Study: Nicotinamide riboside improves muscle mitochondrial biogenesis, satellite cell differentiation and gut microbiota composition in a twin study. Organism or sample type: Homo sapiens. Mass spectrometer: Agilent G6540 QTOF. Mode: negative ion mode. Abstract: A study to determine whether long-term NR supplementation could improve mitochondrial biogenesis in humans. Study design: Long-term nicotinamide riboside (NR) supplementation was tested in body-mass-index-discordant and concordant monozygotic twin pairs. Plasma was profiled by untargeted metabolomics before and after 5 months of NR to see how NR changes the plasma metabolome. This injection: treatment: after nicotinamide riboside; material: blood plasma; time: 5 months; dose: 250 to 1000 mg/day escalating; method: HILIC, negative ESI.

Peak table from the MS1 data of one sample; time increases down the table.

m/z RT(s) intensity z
1051.006 31 1.1e3 -
281.003 32 1.5e3 -
1065.008 32 1.2e3 -
155.874 32 1.3e3 -
965.004 32 1.3e3 -
182.990 33 1.4e3 -
1113.018 33 1.1e3 -
907.009 34 1.5e3 -
989.003 34 1.5e3 -
949.003 34 1.3e3 -
1031.006 34 1.1e3 -
969.004 34 1.4e3 -
1049.005 34 1.3e3 -
987.004 34 1.3e3 -
1101.008 35 1.1e3 -
1039.005 36 1.1e3 -
961.004 37 1.4e3 -
997.006 37 1.3e3 -
939.006 37 1.5e3 -
905.004 37 1.4e3 -
935.004 37 1.2e3 -
1025.004 37 1.2e3 -
993.010 37 1.1e3 -
891.002 38 1.5e3 -
1023.006 38 1.3e3 -
1073.007 38 1.1e3 -
955.003 40 1.4e3 -
941.003 40 1.4e3 -
741.005 41 1.4e3 -
953.003 41 1.2e3 -
1141.008 41 1.1e3 -
246.983 41 1.5e3 -
921.006 41 1.3e3 -
252.984 42 1.2e3 -
1019.005 42 1.2e3 -
1043.005 42 1.1e3 -
1069.005 42 1.1e3 -
931.003 43 1.3e3 -
1011.004 43 1.2e3 -
1111.007 43 1.1e3 -
